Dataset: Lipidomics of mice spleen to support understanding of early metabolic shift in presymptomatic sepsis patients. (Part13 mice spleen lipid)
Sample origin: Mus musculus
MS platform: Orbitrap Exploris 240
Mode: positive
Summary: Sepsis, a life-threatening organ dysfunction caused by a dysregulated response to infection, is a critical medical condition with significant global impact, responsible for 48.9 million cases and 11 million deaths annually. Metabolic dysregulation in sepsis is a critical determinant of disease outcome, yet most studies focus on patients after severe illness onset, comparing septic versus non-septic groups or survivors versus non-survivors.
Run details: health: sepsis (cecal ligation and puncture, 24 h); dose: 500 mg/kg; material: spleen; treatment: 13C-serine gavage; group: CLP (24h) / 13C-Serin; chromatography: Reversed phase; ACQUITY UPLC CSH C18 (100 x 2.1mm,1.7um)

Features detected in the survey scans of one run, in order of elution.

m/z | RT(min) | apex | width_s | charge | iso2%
707.169 | 4.13 | 1.0e6 | 4 | 1 | 42
656.226 | 4.13 | 6.3e5 | 18 | - | -
633.150 | 4.14 | 3.5e5 | 12 | - | -
716.229 | 4.14 | 3.0e5 | 6 | - | -
209.102 | 4.15 | 4.4e5 | 4 | - | -
652.285 | 4.15 | 2.9e5 | 5 | - | -
202.078 | 4.16 | 3.0e6 | 5 | 1 | -
371.101 | 4.16 | 2.3e6 | 5 | 1 | 25
503.108 | 4.16 | 2.3e6 | 4 | 1 | 28
638.271 | 4.16 | 1.7e6 | 4 | 1 | 38
299.062 | 4.16 | 1.7e6 | 5 | 1 | 14
593.158 | 4.16 | 1.0e6 | 5 | 1 | -
617.154 | 4.16 | 8.6e5 | 4 | - | -
618.154 | 4.16 | 6.9e5 | 4 | 1 | -
203.086 | 4.16 | 6.5e5 | 5 | - | -
600.147 | 4.16 | 6.1e5 | 5 | 1 | 28
536.165 | 4.16 | 3.8e5 | 5 | - | -
623.236 | 4.16 | 3.7e5 | 4 | - | -
601.181 | 4.16 | 3.6e5 | 4 | 1 | 54
610.239 | 4.16 | 3.6e5 | 3 | 1 | -
598.285 | 4.16 | 3.3e5 | 3 | - | -
415.037 | 4.16 | 3.2e5 | 5 | - | -
581.198 | 4.16 | 3.2e5 | 3 | - | -
579.198 | 4.16 | 3.0e5 | 4 | - | -
503.887 | 4.17 | 3.5e6 | 5 | 2 | -
1006.767 | 4.17 | 1.1e6 | 5 | 1 | -
281.053 | 4.17 | 3.8e5 | 5 | - | -
657.227 | 4.19 | 4.1e5 | 13 | - | -
336.261 | 4.19 | 3.9e5 | 3 | 3 | -
955.569 | 4.19 | 3.7e5 | 4 | 1 | -
822.147 | 4.20 | 1.7e6 | 5 | - | -
823.148 | 4.20 | 1.5e6 | 4 | - | -
824.146 | 4.20 | 1.4e6 | 4 | 1 | 21
934.640 | 4.20 | 6.3e5 | 4 | - | -
850.177 | 4.20 | 3.0e5 | 3 | - | -
642.211 | 4.21 | 2.9e6 | 4 | 1 | 40
431.309 | 4.21 | 3.0e5 | 5 | 1 | -
862.560 | 4.23 | 3.0e5 | 4 | 1 | -
852.230 | 4.24 | 7.9e5 | 6 | 1 | 63
758.276 | 4.26 | 7.5e5 | 5 | 1 | 55
685.187 | 4.26 | 7.4e5 | 4 | 1 | 50
723.143 | 4.26 | 4.2e5 | 5 | 1 | 52
707.169 | 4.26 | 3.3e5 | 4 | 1 | 53
812.544 | 4.28 | 1.4e6 | 5 | 1 | 17
795.517 | 4.28 | 3.5e5 | 5 | 1 | 18
538.181 | 4.31 | 2.0e6 | 5 | 1 | 34
431.105 | 4.31 | 3.6e5 | 4 | 1 | 25
598.148 | 4.33 | 6.9e5 | 5 | 1 | 37
886.559 | 4.34 | 5.0e5 | 5 | 1 | 22
856.513 | 4.35 | 5.6e5 | 5 | 1 | 25
223.064 | 4.35 | 3.5e5 | 13 | - | -
488.395 | 4.35 | 3.2e5 | 4 | 1 | -
726.531 | 4.36 | 2.5e6 | 4 | 1 | 13
670.468 | 4.36 | 1.6e6 | 4 | 1 | 10
698.499 | 4.36 | 5.9e5 | 5 | 1 | -
819.243 | 4.36 | 5.8e5 | 7 | 1 | -
712.516 | 4.36 | 3.3e5 | 4 | 1 | -
822.147 | 4.37 | 2.5e6 | 6 | 1 | 62
850.179 | 4.37 | 6.2e5 | 4 | 1 | 60
838.559 | 4.37 | 3.5e5 | 5 | 1 | -
574.438 | 4.37 | 3.2e5 | 4 | 1 | -
727.143 | 4.38 | 1.4e6 | 7 | - | -
714.250 | 4.38 | 9.0e5 | 5 | 1 | 50
429.089 | 4.38 | 5.6e5 | 12 | - | -
788.195 | 4.38 | 3.8e5 | 8 | - | -
789.196 | 4.38 | 3.6e5 | 7 | - | -
783.110 | 4.40 | 2.1e6 | 6 | 1 | 54
804.227 | 4.40 | 1.5e6 | 7 | 1 | 59
728.144 | 4.40 | 1.0e6 | 7 | 1 | 38
503.887 | 4.40 | 1.0e6 | 5 | 2 | -
818.242 | 4.40 | 7.7e5 | 8 | - | -
852.230 | 4.40 | 7.3e5 | 5 | 1 | 72
767.135 | 4.40 | 3.6e5 | 5 | 1 | 71
808.223 | 4.42 | 5.4e5 | 9 | 1 | 43
1006.768 | 4.42 | 3.6e5 | 5 | 1 | 25
707.169 | 4.42 | 3.1e5 | 8 | 1 | -
667.177 | 4.43 | 1.7e6 | 8 | 1 | 48
780.191 | 4.43 | 1.6e6 | 5 | 1 | 58
758.276 | 4.43 | 7.0e5 | 7 | - | -
836.254 | 4.43 | 6.0e5 | 9 | 1 | 69
759.277 | 4.43 | 5.5e5 | 6 | 1 | 29
745.153 | 4.43 | 4.6e5 | 5 | 1 | 62
788.543 | 4.44 | 1.5e6 | 5 | 1 | 14
771.517 | 4.44 | 4.2e5 | 5 | 1 | -
496.472 | 4.44 | 3.9e5 | 5 | 1 | -
282.905 | 4.44 | 3.3e5 | 52 | - | -
355.070 | 4.46 | 1.3e6 | 5 | 1 | 15
239.095 | 4.46 | 7.7e5 | 5 | 1 | -
535.170 | 4.46 | 7.0e5 | 5 | 1 | 31
1028.227 | 4.46 | 4.4e5 | 5 | 1 | -
972.164 | 4.47 | 1.0e6 | 9 | 1 | 80
221.084 | 4.47 | 7.2e5 | 4 | - | -
573.126 | 4.47 | 4.0e5 | 4 | 1 | 30
422.399 | 4.48 | 1.8e6 | 5 | 1 | -
580.228 | 4.49 | 2.1e6 | 5 | 1 | 32
842.579 | 4.50 | 3.6e5 | 5 | - | -
857.615 | 4.51 | 6.9e5 | 5 | 1 | 21
829.584 | 4.52 | 2.4e6 | 5 | 1 | 19
843.601 | 4.52 | 9.9e5 | 4 | 1 | 18
714.249 | 4.52 | 4.2e5 | 5 | - | -
715.251 | 4.54 | 3.4e5 | 5 | 1 | 27
823.604 | 4.55 | 7.7e5 | 5 | 1 | -
412.306 | 4.55 | 3.6e5 | 5 | 2 | -
751.619 | 4.56 | 2.9e6 | 5 | 1 | 12
376.313 | 4.56 | 2.7e6 | 5 | 2 | -
501.389 | 4.56 | 3.6e5 | 5 | - | -
836.200 | 4.56 | 3.2e5 | 7 | 1 | 74
1030.225 | 4.56 | 2.9e5 | 10 | - | -
202.078 | 4.57 | 2.4e6 | 5 | 1 | -
299.062 | 4.57 | 1.3e6 | 4 | 1 | 13
297.082 | 4.57 | 9.3e5 | 5 | 1 | 13
654.210 | 4.57 | 6.6e5 | 5 | - | -
203.086 | 4.57 | 5.5e5 | 4 | - | -
366.373 | 4.57 | 5.4e5 | 5 | 1 | -
655.211 | 4.57 | 4.6e5 | 5 | - | -
656.211 | 4.57 | 3.8e5 | 3 | - | -
862.560 | 4.58 | 3.6e5 | 5 | 1 | -
633.092 | 4.58 | 3.1e5 | 5 | - | -
614.227 | 4.58 | 3.1e5 | 4 | - | -
778.210 | 4.59 | 4.5e5 | 6 | - | -
736.543 | 4.60 | 3.6e5 | 5 | 1 | -
834.274 | 4.60 | 3.0e5 | 7 | 1 | -
658.439 | 4.61 | 1.2e6 | 4 | 1 | 11
585.349 | 4.61 | 4.6e5 | 5 | 1 | -
832.511 | 4.61 | 3.9e5 | 12 | 1 | -
743.174 | 4.63 | 6.0e5 | 7 | 1 | 56
806.243 | 4.63 | 4.7e5 | 6 | 1 | 57
490.233 | 4.63 | 4.6e5 | 5 | 1 | 23
653.124 | 4.65 | 2.8e5 | 6 | 1 | 52
900.560 | 4.70 | 3.4e5 | 4 | - | -
837.293 | 4.74 | 2.9e6 | 5 | - | -
822.277 | 4.75 | 3.3e6 | 5 | - | -
268.978 | 4.75 | 3.0e6 | 5 | - | -
285.010 | 4.75 | 2.5e6 | 5 | - | -
503.107 | 4.77 | 3.7e6 | 5 | - | -
359.028 | 4.77 | 3.6e6 | 6 | - | -
281.051 | 4.77 | 2.2e6 | 3 | - | -
761.210 | 4.77 | 1.7e6 | 6 | - | -
297.083 | 4.77 | 1.6e6 | 6 | - | -
415.037 | 4.77 | 1.5e6 | 3 | - | -
779.325 | 4.78 | 3.3e6 | 4 | - | -
225.043 | 4.78 | 3.2e6 | 5 | - | -
519.139 | 4.78 | 2.7e6 | 5 | - | -
827.243 | 4.78 | 1.8e6 | 4 | - | -
223.064 | 4.79 | 3.0e6 | 5 | - | -
227.452 | 4.79 | 1.7e6 | 6 | - | -
698.499 | 4.82 | 1.7e6 | 4 | 1 | -
712.514 | 4.83 | 1.3e6 | 3 | - | -
629.196 | 4.83 | 5.9e5 | 14 | - | -
828.553 | 4.85 | 4.4e5 | 6 | 1 | -
751.620 | 4.86 | 2.0e6 | 5 | 1 | 13
838.559 | 4.86 | 1.8e6 | 6 | 1 | 19
914.196 | 4.86 | 8.4e5 | 3 | 1 | -
912.196 | 4.86 | 6.8e5 | 5 | - | -
614.162 | 4.86 | 4.6e5 | 12 | - | -
843.516 | 4.86 | 3.6e5 | 2 | - | -
376.313 | 4.87 | 1.1e6 | 5 | 2 | -
573.126 | 4.87 | 5.4e5 | 4 | 1 | -
588.454 | 4.89 | 4.1e5 | 4 | - | -
608.465 | 4.91 | 3.7e5 | 5 | 1 | -
819.241 | 4.93 | 6.0e5 | 5 | - | -
820.239 | 4.93 | 5.1e5 | 7 | - | -
789.198 | 4.93 | 3.9e5 | 4 | - | -
788.196 | 4.93 | 3.8e5 | 5 | - | -
745.154 | 4.94 | 3.3e6 | 5 | 1 | 61
783.110 | 4.94 | 2.0e6 | 5 | 1 | 64
804.226 | 4.94 | 9.5e5 | 5 | 1 | 49
864.575 | 4.94 | 6.9e5 | 5 | 1 | -
818.240 | 4.94 | 5.9e5 | 5 | - | -
740.603 | 4.95 | 3.4e5 | 14 | - | -
482.405 | 4.95 | 3.0e5 | 75 | - | -
802.162 | 4.96 | 4.8e5 | 5 | 1 | 47
696.484 | 4.96 | 4.4e5 | 5 | 1 | -
730.245 | 4.96 | 3.4e5 | 11 | - | -
645.476 | 4.97 | 8.2e5 | 7 | 2 | -
752.546 | 4.97 | 4.8e5 | 5 | 1 | -
430.653 | 4.97 | 3.3e5 | 6 | 3 | -
624.255 | 5.00 | 5.4e5 | 5 | 1 | 34
519.139 | 5.02 | 2.7e6 | 5 | 1 | 35
503.108 | 5.02 | 1.4e6 | 5 | 1 | 25
596.223 | 5.03 | 3.8e5 | 18 | - | -
878.570 | 5.05 | 2.1e6 | 6 | 1 | 19
818.242 | 5.06 | 4.5e5 | 5 | - | -
912.197 | 5.08 | 4.9e5 | 6 | 1 | 68
940.228 | 5.09 | 3.2e5 | 4 | 1 | 49
864.232 | 5.10 | 4.7e5 | 12 | 1 | 68
675.544 | 5.10 | 2.9e5 | 7 | 1 | -
566.213 | 5.11 | 9.7e5 | 5 | 1 | 36
972.164 | 5.11 | 8.3e5 | 9 | 1 | 83
822.147 | 5.11 | 6.8e5 | 5 | 1 | 65
469.365 | 5.11 | 5.5e5 | 5 | - | -
448.391 | 5.11 | 4.0e5 | 5 | 1 | -
470.369 | 5.11 | 2.8e5 | 7 | - | -
429.373 | 5.13 | 1.3e6 | 5 | 1 | 8
1028.227 | 5.13 | 3.0e5 | 7 | 1 | 90
840.575 | 5.14 | 7.8e5 | 5 | 1 | 18
595.137 | 5.15 | 5.5e5 | 5 | 1 | 42
700.253 | 5.15 | 3.6e5 | 4 | 1 | 46
814.559 | 5.16 | 8.3e5 | 6 | 1 | 12
535.170 | 5.17 | 1.5e6 | 6 | 1 | 30
366.373 | 5.17 | 4.4e5 | 5 | 1 | -
552.197 | 5.18 | 8.4e5 | 6 | 1 | 26
778.538 | 5.18 | 6.2e5 | 7 | 1 | -
599.365 | 5.18 | 3.1e5 | 9 | 1 | -
672.454 | 5.19 | 4.7e5 | 13 | 1 | 12
900.560 | 5.19 | 3.5e5 | 5 | 1 | 23
788.544 | 5.19 | 3.3e5 | 5 | 1 | -
926.249 | 5.20 | 1.0e6 | 6 | 1 | 75
650.470 | 5.24 | 3.4e5 | 6 | 1 | -
427.378 | 5.24 | 3.3e5 | 6 | 1 | -
678.507 | 5.25 | 2.8e5 | 9 | 1 | 14
707.112 | 5.26 | 4.1e5 | 5 | 1 | 56
728.230 | 5.26 | 2.7e5 | 5 | 1 | -
669.155 | 5.27 | 2.5e6 | 5 | 1 | 48
714.214 | 5.28 | 5.3e5 | 5 | 1 | 45
780.553 | 5.29 | 6.3e5 | 6 | 1 | 13
776.196 | 5.29 | 5.5e5 | 4 | 1 | -
730.245 | 5.29 | 3.4e5 | 20 | - | -
788.196 | 5.30 | 7.1e5 | 5 | 1 | -
767.135 | 5.31 | 3.6e6 | 6 | 1 | 53
818.242 | 5.31 | 2.2e6 | 5 | 1 | 63
672.165 | 5.31 | 9.8e5 | 8 | 1 | 47
745.154 | 5.31 | 9.8e5 | 5 | 1 | 77
612.200 | 5.33 | 3.4e6 | 8 | 1 | 41
701.559 | 5.33 | 2.0e6 | 6 | 1 | 16
462.147 | 5.33 | 1.8e6 | 7 | 1 | 23
790.559 | 5.33 | 1.3e6 | 6 | 1 | 16
773.532 | 5.34 | 5.4e5 | 5 | 1 | -
808.512 | 5.38 | 1.9e6 | 7 | 1 | 22
804.553 | 5.38 | 1.8e6 | 12 | 1 | 17
811.524 | 5.38 | 3.7e5 | 6 | - | -
426.431 | 5.40 | 5.9e5 | 6 | 1 | -
935.127 | 5.41 | 3.3e5 | 6 | 1 | -
388.254 | 5.41 | 3.2e5 | 29 | - | -
304.300 | 5.41 | 3.2e5 | 37 | - | -
684.454 | 5.42 | 1.6e6 | 5 | 1 | 15
371.101 | 5.42 | 1.4e6 | 7 | 1 | 18
691.172 | 5.42 | 1.1e6 | 5 | 1 | 50
704.523 | 5.42 | 9.0e5 | 14 | 1 | -
672.179 | 5.42 | 8.5e5 | 4 | - | -
577.127 | 5.42 | 7.0e5 | 5 | 1 | 35
926.250 | 5.42 | 5.9e5 | 8 | - | -
927.251 | 5.42 | 5.6e5 | 8 | 1 | 57
711.268 | 5.42 | 4.3e5 | 7 | - | -
675.199 | 5.42 | 3.7e5 | 6 | - | -
818.281 | 5.42 | 3.2e5 | 10 | - | -
933.695 | 5.42 | 3.0e5 | 7 | - | -
355.070 | 5.43 | 2.1e6 | 5 | 1 | 21
712.292 | 5.43 | 1.8e6 | 5 | 1 | 40
968.260 | 5.43 | 1.3e6 | 7 | 1 | 82
445.120 | 5.43 | 1.2e6 | 11 | 1 | 27
726.305 | 5.43 | 1.1e6 | 6 | 1 | 54
671.182 | 5.43 | 1.0e6 | 5 | - | -
697.254 | 5.43 | 6.2e5 | 6 | - | -
299.062 | 5.43 | 5.8e5 | 6 | 1 | -
954.242 | 5.43 | 5.5e5 | 7 | 1 | 62
611.364 | 5.43 | 4.8e5 | 5 | - | -
957.243 | 5.43 | 3.3e5 | 5 | - | -
288.922 | 5.43 | 3.3e5 | 43 | - | -
917.149 | 5.43 | 3.2e5 | 4 | - | -
202.078 | 5.44 | 3.7e6 | 5 | 1 | -
940.229 | 5.44 | 1.6e6 | 5 | 1 | 78
203.086 | 5.44 | 7.0e5 | 6 | - | -
804.266 | 5.44 | 5.7e5 | 7 | - | -
805.266 | 5.44 | 5.0e5 | 7 | 1 | -
684.256 | 5.44 | 4.9e5 | 5 | 1 | 33
745.261 | 5.44 | 3.7e5 | 25 | 1 | 60
934.128 | 5.44 | 3.6e5 | 5 | - | -
933.127 | 5.44 | 3.6e5 | 7 | - | -
282.905 | 5.44 | 3.5e5 | 75 | - | -
1002.268 | 5.44 | 3.5e5 | 6 | - | -
612.371 | 5.44 | 3.2e5 | 5 | - | -
554.175 | 5.44 | 3.0e5 | 52 | - | -
819.281 | 5.44 | 2.8e5 | 7 | 1 | -
676.197 | 5.44 | 2.8e5 | 6 | - | -
1000.268 | 5.45 | 2.9e5 | 7 | 1 | -
716.229 | 5.46 | 2.7e6 | 5 | 1 | 49
744.260 | 5.46 | 4.6e5 | 31 | - | -
419.314 | 5.47 | 3.1e5 | 9 | - | -
449.360 | 5.49 | 1.4e6 | 5 | 1 | -
472.436 | 5.49 | 1.0e6 | 5 | 1 | -
728.523 | 5.49 | 4.5e5 | 8 | 1 | -
427.378 | 5.50 | 2.0e6 | 5 | 1 | 6
500.467 | 5.50 | 1.3e6 | 5 | 1 | 9
880.584 | 5.50 | 6.6e5 | 7 | 1 | 18
486.452 | 5.50 | 5.6e5 | 5 | 1 | -
465.334 | 5.50 | 3.6e5 | 5 | 1 | -
837.620 | 5.51 | 5.0e5 | 7 | 1 | 28
876.560 | 5.53 | 2.5e6 | 6 | 1 | 18
972.164 | 5.53 | 5.0e5 | 7 | 1 | 76
599.503 | 5.53 | 4.3e5 | 6 | 1 | -
881.515 | 5.53 | 4.1e5 | 5 | 1 | 16
1028.227 | 5.53 | 3.8e5 | 7 | 1 | 75
834.528 | 5.54 | 1.2e6 | 7 | 1 | 22
859.533 | 5.54 | 6.5e5 | 6 | 1 | 17
804.227 | 5.55 | 2.7e6 | 6 | 1 | 59
818.242 | 5.55 | 2.3e6 | 6 | 1 | 60
754.538 | 5.55 | 2.2e6 | 7 | 1 | 13
788.197 | 5.55 | 2.9e5 | 5 | - | -
767.136 | 5.56 | 1.7e6 | 6 | 1 | 56
783.110 | 5.56 | 1.6e6 | 6 | 1 | 68
745.154 | 5.56 | 1.1e6 | 5 | 1 | 56
1034.798 | 5.56 | 4.0e5 | 6 | 1 | 23
741.195 | 5.56 | 3.9e5 | 8 | 1 | 57
517.903 | 5.57 | 1.4e6 | 6 | 2 | -
927.253 | 5.63 | 4.3e5 | 6 | - | -
788.269 | 5.64 | 9.4e5 | 5 | 1 | 53
926.252 | 5.64 | 4.5e5 | 7 | - | -
915.196 | 5.67 | 2.7e6 | 7 | 1 | -
954.244 | 5.67 | 1.1e6 | 7 | 1 | 82
933.127 | 5.67 | 6.8e5 | 7 | 1 | 94
917.148 | 5.67 | 5.2e5 | 6 | 1 | 86
516.426 | 5.67 | 4.4e5 | 6 | 1 | -
672.165 | 5.67 | 2.8e5 | 15 | 1 | -
968.260 | 5.68 | 2.8e6 | 6 | 1 | 74
877.160 | 5.68 | 5.6e5 | 6 | - | -
878.161 | 5.68 | 5.1e5 | 5 | 1 | 49
940.229 | 5.69 | 3.4e6 | 7 | 1 | 80
832.576 | 5.69 | 2.3e6 | 12 | - | -
640.232 | 5.69 | 5.1e5 | 7 | 1 | 40
907.531 | 5.69 | 3.4e5 | 7 | 1 | -
902.575 | 5.70 | 2.5e6 | 7 | 1 | 17
698.499 | 5.70 | 1.3e6 | 6 | 1 | 12
885.549 | 5.70 | 4.1e5 | 7 | 1 | 29
754.564 | 5.72 | 1.6e6 | 5 | 1 | 14
726.531 | 5.72 | 6.1e5 | 5 | 1 | -
852.554 | 5.72 | 4.9e5 | 9 | 1 | -
740.546 | 5.72 | 3.5e5 | 5 | 1 | -
784.513 | 5.74 | 2.9e6 | 7 | 1 | 21
833.578 | 5.74 | 5.7e5 | 12 | 1 | -
531.408 | 5.74 | 4.4e5 | 6 | 1 | -
805.266 | 5.74 | 3.6e5 | 8 | - | -
604.497 | 5.74 | 3.5e5 | 5 | 1 | -
818.282 | 5.74 | 3.2e5 | 20 | - | -
812.523 | 5.75 | 1.4e6 | 6 | 1 | 21
762.507 | 5.75 | 7.0e5 | 7 | 1 | 17
202.078 | 5.76 | 1.6e6 | 14 | - | -
832.294 | 5.76 | 4.4e5 | 7 | 1 | -
203.086 | 5.76 | 4.2e5 | 6 | - | -
822.148 | 5.76 | 4.1e5 | 5 | 1 | 69
728.231 | 5.76 | 3.5e5 | 8 | - | -
670.157 | 5.76 | 3.2e5 | 10 | - | -
714.214 | 5.77 | 2.2e6 | 6 | 1 | 52
801.162 | 5.77 | 7.1e5 | 6 | - | -
802.164 | 5.77 | 6.1e5 | 5 | - | -
878.250 | 5.77 | 4.6e5 | 5 | - | -
879.251 | 5.77 | 4.4e5 | 5 | 1 | 32
858.131 | 5.77 | 3.8e5 | 6 | - | -
729.231 | 5.77 | 3.0e5 | 6 | 1 | -
864.232 | 5.78 | 2.2e6 | 5 | 1 | 69
803.160 | 5.78 | 5.6e5 | 5 | 1 | 18
859.128 | 5.78 | 3.5e5 | 5 | 1 | 35
671.156 | 5.78 | 2.9e5 | 8 | - | -
707.112 | 5.78 | 2.8e5 | 7 | 1 | -
857.129 | 5.79 | 4.0e5 | 6 | - | -
804.553 | 5.80 | 4.7e5 | 9 | 1 | -
669.156 | 5.81 | 4.4e5 | 9 | - | -
933.127 | 5.83 | 9.3e5 | 7 | - | -
919.149 | 5.83 | 5.6e5 | 7 | 1 | -
910.219 | 5.83 | 3.1e5 | 9 | 1 | -
954.244 | 5.85 | 1.5e6 | 7 | 1 | 76
689.560 | 5.85 | 1.2e6 | 7 | 1 | -
917.149 | 5.85 | 6.1e5 | 6 | - | -
877.160 | 5.85 | 4.5e5 | 7 | - | -
939.210 | 5.85 | 3.7e5 | 4 | - | -
938.211 | 5.85 | 3.3e5 | 5 | - | -
914.545 | 5.85 | 2.9e5 | 7 | 1 | 43
935.126 | 5.86 | 8.0e5 | 7 | 1 | 34
788.269 | 5.86 | 5.8e5 | 6 | 1 | 56
918.147 | 5.86 | 5.8e5 | 7 | - | -
878.161 | 5.86 | 4.2e5 | 7 | - | -
934.127 | 5.87 | 7.7e5 | 7 | - | -
355.070 | 5.88 | 8.4e5 | 6 | 1 | 17
647.144 | 5.88 | 7.2e5 | 6 | 1 | 44
668.263 | 5.88 | 6.6e5 | 5 | 1 | -
445.120 | 5.89 | 1.3e6 | 7 | 1 | 24
360.363 | 5.89 | 4.6e5 | 77 | 1 | -
519.139 | 5.89 | 3.2e5 | 8 | 1 | 34
810.528 | 5.90 | 1.3e6 | 9 | 1 | -
878.574 | 5.90 | 4.2e5 | 7 | 1 | -
833.298 | 5.90 | 3.0e5 | 5 | - | -
787.566 | 5.90 | 2.8e5 | 7 | - | -
517.902 | 5.91 | 5.7e5 | 7 | 2 | -
832.294 | 5.92 | 3.0e5 | 8 | - | -
368.389 | 5.93 | 4.0e5 | 5 | 1 | -
760.512 | 5.94 | 6.9e5 | 8 | 1 | -
792.553 | 5.94 | 4.9e5 | 7 | 1 | -
783.110 | 5.97 | 8.4e5 | 6 | 1 | 75
804.226 | 5.98 | 1.0e6 | 6 | 1 | 61
745.154 | 5.98 | 5.2e5 | 6 | - | -
746.153 | 5.98 | 4.4e5 | 6 | - | -
747.152 | 5.98 | 3.6e5 | 5 | 1 | 26
759.564 | 5.98 | 2.9e5 | 10 | - | -
790.212 | 5.99 | 2.8e6 | 6 | 1 | 55
818.241 | 5.99 | 8.2e5 | 6 | 1 | 58
767.135 | 5.99 | 3.3e5 | 6 | 1 | 62
670.242 | 6.00 | 1.5e6 | 7 | 1 | 44
698.274 | 6.00 | 3.8e5 | 5 | 1 | 39
577.127 | 6.00 | 3.6e5 | 5 | 1 | 40
972.164 | 6.04 | 4.9e5 | 7 | 1 | 90
